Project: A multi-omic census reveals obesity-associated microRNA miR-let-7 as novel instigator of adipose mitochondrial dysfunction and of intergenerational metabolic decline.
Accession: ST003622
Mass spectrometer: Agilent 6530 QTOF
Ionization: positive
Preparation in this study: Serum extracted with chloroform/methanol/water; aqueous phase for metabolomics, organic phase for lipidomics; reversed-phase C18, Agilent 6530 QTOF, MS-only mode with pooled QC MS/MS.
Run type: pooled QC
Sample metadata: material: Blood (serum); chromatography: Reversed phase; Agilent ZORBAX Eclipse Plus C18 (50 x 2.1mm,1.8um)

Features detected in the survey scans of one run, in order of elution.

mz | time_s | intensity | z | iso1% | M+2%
89.062 | 326 | 1.5e3 | - | - | -
89.059 | 327 | 2.2e3 | - | - | -
209.117 | 327 | 1.4e3 | - | - | -
105.042 | 327 | 7.1e2 | - | - | -
274.184 | 327 | 1.5e3 | - | - | -
102.128 | 327 | 7.6e2 | - | - | -
549.209 | 328 | 1.2e3 | - | - | -
304.027 | 329 | 1.8e3 | - | - | -
345.052 | 329 | 1.2e3 | - | - | -
253.044 | 329 | 1.2e3 | - | - | -
118.086 | 329 | 7.3e2 | - | - | -
793.340 | 329 | 1.7e3 | - | - | -
77.039 | 330 | 4.2e3 | - | - | -
155.056 | 330 | 1.1e3 | - | - | -
183.100 | 330 | 7.6e2 | - | - | -
119.085 | 330 | 7.4e2 | - | - | -
202.144 | 331 | 3.6e3 | - | - | -
158.005 | 331 | 7.3e2 | - | - | -
258.133 | 331 | 4.0e3 | - | - | -
263.087 | 331 | 3.7e3 | - | - | -
205.086 | 331 | 2.0e3 | - | - | -
314.212 | 331 | 1.1e3 | - | - | -
263.090 | 331 | 2.5e3 | - | - | -
241.109 | 331 | 2.1e3 | - | - | -
209.116 | 332 | 2.8e3 | - | - | -
190.086 | 332 | 1.9e3 | - | - | -
114.068 | 332 | 7.1e2 | - | - | -
122.060 | 333 | 2.3e3 | - | - | -
207.066 | 333 | 1.5e3 | - | - | -
147.079 | 333 | 1.5e3 | - | - | -
389.247 | 333 | 7.3e2 | - | - | -
623.247 | 333 | 2.8e3 | 1 | 41 | -
285.136 | 333 | 1.7e3 | - | - | -
203.069 | 333 | 1.4e3 | - | - | -
308.116 | 333 | 1.0e3 | - | - | -
346.184 | 335 | 4.0e3 | 1 | 23 | -
329.152 | 335 | 9.4e2 | - | - | -
373.120 | 335 | 7.4e2 | - | - | -
226.145 | 336 | 1.2e3 | - | - | -
511.314 | 336 | 1.1e3 | - | - | -
395.167 | 336 | 3.0e3 | 1 | 26 | -
158.002 | 336 | 1.1e3 | - | - | -
249.109 | 336 | 9.8e2 | - | - | -
390.212 | 337 | 3.6e3 | - | - | -
573.268 | 337 | 3.3e3 | 1 | 29 | -
535.312 | 337 | 2.3e3 | - | - | -
923.013 | 337 | 1.8e3 | - | - | -
617.292 | 337 | 1.2e3 | - | - | -
300.290 | 337 | 1.0e3 | - | - | -
434.238 | 337 | 3.8e3 | 1 | 22 | -
601.320 | 337 | 3.7e3 | 1 | 32 | -
439.193 | 337 | 2.4e3 | - | - | -
374.103 | 337 | 9.0e2 | - | - | -
579.340 | 337 | 7.2e2 | - | - | -
358.127 | 338 | 3.0e3 | 1 | 25 | -
645.349 | 338 | 1.2e3 | - | - | -
81.521 | 338 | 7.6e2 | - | - | -
478.264 | 338 | 2.7e3 | - | - | -
684.416 | 338 | 1.7e3 | 1 | 33 | -
367.175 | 338 | 1.4e3 | - | - | -
338.168 | 338 | 1.0e3 | 1 | 31 | -
593.234 | 338 | 7.2e2 | - | - | -
235.096 | 339 | 2.1e3 | - | - | -
522.292 | 339 | 1.3e3 | - | - | -
217.089 | 339 | 1.1e3 | - | - | -
252.126 | 339 | 9.6e2 | - | - | -
527.229 | 339 | 1.2e3 | - | - | -
114.066 | 339 | 9.7e2 | - | - | -
191.104 | 340 | 2.6e3 | - | - | -
169.123 | 340 | 2.3e3 | - | - | -
125.987 | 340 | 1.1e3 | - | - | -
109.100 | 340 | 8.6e2 | - | - | -
451.199 | 340 | 7.8e2 | - | - | -
169.120 | 340 | 1.5e3 | - | - | -
151.111 | 340 | 7.8e2 | - | - | -
205.084 | 341 | 9.8e2 | - | - | -
136.047 | 341 | 7.9e2 | - | - | -
149.022 | 341 | 1.3e3 | - | - | -
143.033 | 341 | 1.1e3 | - | - | -
439.180 | 341 | 7.5e2 | - | - | -
118.086 | 343 | 1.3e3 | - | - | -
355.262 | 343 | 1.3e3 | - | - | -
227.130 | 343 | 8.4e2 | - | - | -
230.247 | 343 | 2.8e3 | - | - | -
373.274 | 343 | 2.7e3 | - | - | -
277.141 | 343 | 9.0e2 | - | - | -
147.079 | 343 | 9.6e2 | - | - | -
290.269 | 344 | 3.3e3 | 1 | 21 | -
224.127 | 344 | 1.0e3 | - | - | -
512.334 | 344 | 1.5e3 | - | - | -
534.315 | 344 | 1.2e3 | - | - | -
125.987 | 345 | 1.4e3 | - | - | -
106.085 | 345 | 8.0e2 | - | - | -
320.185 | 345 | 2.7e3 | 1 | 36 | -
393.153 | 345 | 1.4e3 | - | - | -
432.228 | 346 | 1.1e3 | - | - | -
89.507 | 346 | 2.4e3 | - | - | -
114.066 | 347 | 1.2e3 | - | - | -
441.298 | 347 | 9.3e2 | - | - | -
81.521 | 347 | 8.3e2 | - | - | -
483.197 | 347 | 7.4e2 | - | - | -
227.126 | 348 | 8.7e2 | - | - | -
121.170 | 348 | 8.7e2 | - | - | -
141.958 | 348 | 2.6e3 | - | - | -
200.237 | 348 | 2.2e3 | - | - | -
419.315 | 348 | 1.5e3 | - | - | -
293.138 | 349 | 1.5e3 | - | - | -
288.288 | 349 | 1.1e3 | - | - | -
263.123 | 349 | 7.4e2 | - | - | -
420.256 | 349 | 1.2e3 | - | - | -
182.984 | 349 | 2.0e3 | - | - | -
223.168 | 349 | 9.2e2 | - | - | -
420.312 | 350 | 7.6e2 | - | - | -
228.158 | 350 | 1.0e3 | - | - | -
288.179 | 350 | 9.1e2 | - | - | -
304.283 | 350 | 1.2e3 | - | - | -
249.111 | 350 | 9.9e2 | - | - | -
136.049 | 350 | 8.6e2 | - | - | -
272.256 | 351 | 2.0e3 | - | - | -
272.260 | 351 | 2.0e3 | - | - | -
419.316 | 351 | 2.0e3 | - | - | -
276.159 | 351 | 1.8e3 | - | - | -
121.169 | 351 | 9.4e2 | - | - | -
373.272 | 352 | 1.7e3 | - | - | -
391.283 | 352 | 1.7e3 | - | - | -
392.284 | 352 | 8.0e2 | - | - | -
240.232 | 353 | 1.2e3 | - | - | -
299.112 | 353 | 9.9e2 | - | - | -
61.007 | 353 | 7.7e2 | - | - | -
230.248 | 353 | 3.5e3 | - | - | -
175.074 | 353 | 8.3e2 | - | - | -
125.985 | 354 | 1.3e3 | - | - | -
42.034 | 354 | 7.7e2 | - | - | -
223.165 | 354 | 7.1e2 | - | - | -
136.052 | 356 | 8.3e2 | - | - | -
356.353 | 356 | 7.1e2 | - | - | -
352.224 | 356 | 3.2e3 | 1 | 21 | -
451.196 | 356 | 1.1e3 | - | - | -
140.068 | 357 | 2.6e3 | - | - | -
271.150 | 357 | 7.4e2 | - | - | -
182.983 | 357 | 1.9e3 | - | - | -
274.142 | 358 | 3.0e3 | - | - | -
274.194 | 358 | 1.7e3 | - | - | -
199.168 | 358 | 1.4e3 | - | - | -
223.988 | 358 | 9.2e2 | - | - | -
293.142 | 358 | 8.6e2 | - | - | -
332.202 | 358 | 8.6e2 | - | - | -
191.164 | 359 | 7.8e2 | - | - | -
559.170 | 359 | 4.1e3 | - | - | -
537.185 | 359 | 1.0e3 | - | - | -
575.144 | 359 | 8.8e2 | - | - | -
339.178 | 359 | 1.8e3 | - | - | -
317.198 | 359 | 1.4e3 | - | - | -
299.186 | 359 | 1.0e3 | - | - | -
83.060 | 359 | 8.4e2 | - | - | -
492.281 | 360 | 1.6e3 | 1 | 43 | -
136.049 | 360 | 8.2e2 | - | - | -
249.109 | 360 | 7.3e2 | - | - | -
448.253 | 360 | 4.0e3 | - | - | -
167.012 | 360 | 8.4e2 | - | - | -
337.166 | 360 | 7.6e2 | - | - | -
302.141 | 360 | 1.6e3 | - | - | -
409.184 | 360 | 1.5e3 | - | - | -
227.129 | 360 | 8.0e2 | - | - | -
302.305 | 361 | 4.1e3 | 1 | 26 | -
121.139 | 361 | 1.7e3 | - | - | -
223.098 | 361 | 1.2e3 | - | - | -
149.023 | 361 | 8.3e2 | - | - | -
583.253 | 361 | 1.1e3 | - | - | -
395.202 | 361 | 8.2e2 | - | - | -
365.159 | 361 | 3.7e3 | - | - | -
368.208 | 361 | 1.1e3 | - | - | -
223.168 | 361 | 1.1e3 | - | - | -
145.982 | 361 | 8.4e2 | - | - | -
318.298 | 362 | 1.1e3 | - | - | -
258.277 | 362 | 1.1e3 | - | - | -
581.208 | 362 | 1.3e3 | - | - | -
271.156 | 362 | 1.2e3 | - | - | -
223.987 | 362 | 9.7e2 | - | - | -
619.165 | 362 | 1.7e3 | - | - | -
581.218 | 362 | 1.0e3 | - | - | -
274.147 | 364 | 1.3e3 | - | - | -
233.116 | 364 | 1.3e3 | - | - | -
302.140 | 364 | 1.5e3 | - | - | -
121.170 | 364 | 1.0e3 | - | - | -
663.191 | 364 | 1.6e3 | - | - | -
625.236 | 364 | 1.6e3 | 1 | 36 | -
272.256 | 365 | 1.8e3 | - | - | -
100.157 | 365 | 7.1e2 | - | - | -
378.240 | 365 | 2.9e3 | - | - | -
114.067 | 365 | 1.5e3 | - | - | -
301.075 | 366 | 1.6e3 | - | - | -
707.216 | 366 | 9.1e2 | - | - | -
691.247 | 366 | 3.6e3 | 1 | 41 | -
270.316 | 366 | 2.3e3 | - | - | -
279.096 | 366 | 1.9e3 | - | - | -
342.371 | 366 | 1.8e3 | - | - | -
228.268 | 366 | 1.8e3 | - | - | -
341.362 | 366 | 1.3e3 | - | - | -
669.266 | 366 | 1.1e3 | 1 | 41 | -
243.106 | 366 | 1.0e3 | - | - | -
300.289 | 366 | 7.9e2 | - | - | -
343.374 | 366 | 7.8e2 | - | - | -
243.100 | 367 | 1.1e3 | - | - | -
664.306 | 367 | 1.0e3 | - | - | -
42.035 | 367 | 7.9e2 | - | - | -
293.142 | 367 | 7.7e2 | - | - | -
65.018 | 367 | 7.5e2 | - | - | -
735.273 | 368 | 1.2e3 | 1 | 40 | -
373.272 | 368 | 3.3e3 | - | - | -
195.174 | 368 | 3.1e3 | 1 | 20 | -
355.263 | 368 | 2.4e3 | - | - | -
426.322 | 368 | 2.3e3 | - | - | -
177.164 | 368 | 1.7e3 | - | - | -
427.314 | 368 | 8.3e2 | - | - | -
366.242 | 369 | 9.3e2 | - | - | -
233.154 | 369 | 2.2e3 | - | - | -
121.171 | 369 | 9.4e2 | - | - | -
442.300 | 369 | 1.1e3 | - | - | -
130.159 | 369 | 9.9e2 | - | - | -
198.186 | 369 | 7.4e2 | - | - | -
524.370 | 370 | 7.5e2 | - | - | -
281.169 | 370 | 7.0e2 | - | - | -
342.373 | 370 | 3.5e3 | 1 | 21 | -
485.183 | 370 | 7.8e2 | - | - | -
247.133 | 370 | 1.6e3 | - | - | -
305.163 | 371 | 1.1e3 | - | - | -
318.167 | 371 | 7.7e2 | - | - | -
106.085 | 371 | 8.1e2 | - | - | -
255.160 | 372 | 3.6e3 | 1 | 23 | -
167.108 | 372 | 7.9e2 | - | - | -
409.225 | 373 | 1.3e3 | - | - | -
276.159 | 374 | 1.6e3 | - | - | -
156.043 | 374 | 9.1e2 | - | - | -
342.373 | 374 | 3.9e3 | 1 | 24 | -
121.169 | 375 | 1.0e3 | - | - | -
487.169 | 375 | 1.0e3 | - | - | -
100.158 | 375 | 8.7e2 | - | - | -
188.071 | 375 | 1.9e3 | - | - | -
288.098 | 375 | 8.6e2 | - | - | -
480.237 | 375 | 8.5e2 | - | - | -
122.054 | 376 | 3.6e3 | - | - | -
261.148 | 376 | 3.0e3 | 1 | 21 | -
479.225 | 377 | 2.0e3 | - | - | -
495.202 | 377 | 9.7e2 | - | - | -
197.154 | 377 | 7.5e2 | - | - | -
335.218 | 377 | 7.6e2 | - | - | -
263.134 | 377 | 1.3e3 | - | - | -
195.173 | 378 | 1.8e3 | - | - | -
330.335 | 378 | 1.1e3 | - | - | -
145.984 | 378 | 9.9e2 | - | - | -
177.164 | 378 | 7.9e2 | - | - | -
323.185 | 378 | 7.0e2 | - | - | -
223.990 | 378 | 1.1e3 | - | - | -
121.172 | 378 | 9.9e2 | - | - | -
558.417 | 378 | 8.4e2 | - | - | -
279.157 | 379 | 2.0e3 | - | - | -
294.171 | 379 | 1.1e3 | - | - | -
122.093 | 379 | 8.3e2 | - | - | -
249.116 | 380 | 1.6e3 | - | - | -
271.188 | 380 | 4.1e3 | - | - | -
249.206 | 380 | 3.4e3 | - | - | -
59.061 | 380 | 1.0e3 | - | - | -
309.132 | 380 | 2.5e3 | - | - | -
304.174 | 380 | 1.4e3 | - | - | -
249.110 | 380 | 9.2e2 | - | - | -
342.375 | 381 | 2.6e3 | - | - | -
277.147 | 381 | 1.6e3 | - | - | -
136.049 | 381 | 8.4e2 | - | - | -
172.170 | 382 | 1.0e3 | - | - | -
305.205 | 382 | 7.2e2 | - | - | -
367.209 | 382 | 2.0e3 | - | - | -
402.239 | 382 | 1.6e3 | - | - | -
114.067 | 382 | 1.5e3 | - | - | -
83.059 | 382 | 1.1e3 | - | - | -
191.071 | 382 | 1.1e3 | - | - | -
106.084 | 382 | 8.5e2 | - | - | -
345.226 | 383 | 1.8e3 | 1 | 33 | -
263.130 | 383 | 1.5e3 | - | - | -
487.173 | 383 | 1.0e3 | - | - | -
407.217 | 383 | 7.5e2 | - | - | -
307.095 | 383 | 7.2e2 | - | - | -
121.139 | 383 | 2.0e3 | - | - | -
402.358 | 384 | 3.6e3 | 1 | 30 | -
439.212 | 384 | 2.3e3 | - | - | -
493.239 | 384 | 1.0e3 | - | - | -
859.611 | 384 | 9.2e2 | - | - | -
418.277 | 384 | 7.5e2 | - | - | -
269.179 | 384 | 1.6e3 | - | - | -
182.983 | 384 | 9.5e2 | - | - | -
222.185 | 384 | 1.4e3 | - | - | -
503.153 | 384 | 9.1e2 | - | - | -
90.507 | 384 | 7.2e2 | - | - | -
178.122 | 385 | 8.0e2 | - | - | -
245.080 | 385 | 2.3e3 | - | - | -
487.172 | 385 | 1.3e3 | - | - | -
332.332 | 385 | 4.1e3 | 1 | 35 | -
227.198 | 385 | 1.9e3 | - | - | -
137.131 | 385 | 1.3e3 | - | - | -
457.162 | 386 | 4.1e3 | 1 | 28 | -
473.135 | 386 | 2.4e3 | - | - | -
452.204 | 386 | 1.3e3 | - | - | -
223.992 | 386 | 8.4e2 | - | - | -
482.367 | 386 | 1.1e3 | - | - | -
137.134 | 386 | 8.7e2 | - | - | -
438.337 | 387 | 1.1e3 | - | - | -
493.246 | 387 | 1.0e3 | - | - | -
136.051 | 387 | 7.4e2 | - | - | -
394.312 | 387 | 9.5e2 | - | - | -
243.138 | 387 | 9.3e2 | - | - | -
199.167 | 387 | 8.8e2 | - | - | -
468.310 | 387 | 2.0e3 | - | - | -
387.195 | 388 | 4.2e3 | 1 | 29 | -
217.121 | 388 | 4.0e3 | - | - | -
425.152 | 388 | 3.6e3 | 1 | 20 | -
413.283 | 388 | 8.8e2 | - | - | -
469.306 | 388 | 8.6e2 | - | - | -
369.228 | 388 | 7.0e2 | - | - | -
399.200 | 388 | 1.3e3 | - | - | -
255.195 | 388 | 8.6e2 | - | - | -
335.217 | 389 | 7.8e2 | - | - | -
178.120 | 389 | 7.4e2 | - | - | -
118.086 | 389 | 1.3e3 | - | - | -
382.271 | 390 | 2.5e3 | - | - | -
147.074 | 390 | 8.2e2 | - | - | -
442.301 | 390 | 2.3e3 | - | - | -
65.019 | 391 | 7.9e2 | - | - | -
337.234 | 391 | 9.6e2 | - | - | -
494.321 | 391 | 8.1e2 | - | - | -
195.138 | 392 | 1.4e3 | - | - | -
337.225 | 392 | 1.0e3 | - | - | -
342.371 | 392 | 1.0e3 | - | - | -
523.231 | 392 | 8.0e2 | - | - | -
358.368 | 392 | 7.9e2 | - | - | -
616.460 | 392 | 7.0e2 | - | - | -
297.242 | 392 | 9.6e2 | - | - | -
257.301 | 392 | 7.0e2 | - | - | -
518.329 | 392 | 8.8e2 | - | - | -
523.223 | 393 | 8.3e2 | - | - | -
340.368 | 393 | 8.2e2 | - | - | -
296.193 | 393 | 7.4e2 | - | - | -
360.340 | 393 | 2.4e3 | 1 | 33 | 43
508.265 | 393 | 9.8e2 | - | - | -
395.255 | 393 | 7.0e2 | - | - | -
293.169 | 393 | 1.3e3 | - | - | -
300.218 | 393 | 8.0e2 | - | - | -
267.166 | 393 | 7.4e2 | - | - | -
406.209 | 393 | 7.1e2 | - | - | -
305.173 | 394 | 2.6e3 | - | - | -
471.178 | 394 | 1.3e3 | - | - | -
145.109 | 394 | 7.4e2 | - | - | -
195.172 | 394 | 7.1e2 | - | - | -
283.188 | 394 | 1.3e3 | - | - | -
147.077 | 394 | 8.3e2 | - | - | -
559.226 | 394 | 8.1e2 | - | - | -
399.201 | 395 | 7.1e2 | - | - | -
136.048 | 395 | 8.3e2 | - | - | -
443.305 | 395 | 7.9e2 | - | - | -
105.043 | 395 | 7.0e2 | - | - | -
393.242 | 396 | 9.5e2 | - | - | -
422.328 | 396 | 8.6e2 | - | - | -
223.990 | 396 | 9.9e2 | - | - | -
516.307 | 397 | 2.2e3 | 1 | 31 | -
114.069 | 397 | 1.4e3 | - | - | -
331.223 | 397 | 9.8e2 | - | - | -
153.127 | 397 | 7.3e2 | - | - | -
209.191 | 398 | 4.3e3 | 1 | 23 | -
191.179 | 398 | 1.4e3 | - | - | -
443.296 | 398 | 7.2e2 | - | - | -
457.274 | 398 | 2.3e3 | - | - | -
329.233 | 398 | 1.2e3 | - | - | -
393.236 | 398 | 9.8e2 | - | - | -
340.361 | 398 | 8.7e2 | - | - | -
226.953 | 398 | 7.5e2 | - | - | -
312.359 | 399 | 7.6e2 | - | - | -
395.260 | 399 | 1.0e3 | - | - | -
458.276 | 399 | 8.5e2 | - | - | -
223.988 | 399 | 7.3e2 | - | - | -
442.300 | 400 | 3.6e3 | 1 | 26 | -
355.266 | 400 | 7.3e2 | - | - | -
217.107 | 400 | 1.1e3 | - | - | -
319.219 | 400 | 7.4e2 | - | - | -
434.332 | 400 | 8.6e2 | - | - | -
145.113 | 401 | 8.9e2 | - | - | -
127.075 | 401 | 7.2e2 | - | - | -
178.125 | 401 | 7.7e2 | - | - | -
261.137 | 401 | 7.5e2 | - | - | -
503.166 | 401 | 1.1e3 | - | - | -
508.267 | 401 | 9.4e2 | - | - | -
566.319 | 401 | 8.9e2 | - | - | -
178.121 | 401 | 8.4e2 | - | - | -
455.307 | 401 | 8.1e2 | - | - | -
521.337 | 402 | 2.0e3 | - | - | -
542.325 | 402 | 1.8e3 | - | - | -
468.421 | 402 | 1.4e3 | - | - | -
100.156 | 402 | 1.4e3 | - | - | -
502.295 | 402 | 1.0e3 | - | - | -
333.204 | 402 | 1.0e3 | - | - | -
568.339 | 402 | 3.6e3 | 1 | 29 | -
590.325 | 402 | 1.5e3 | - | - | -
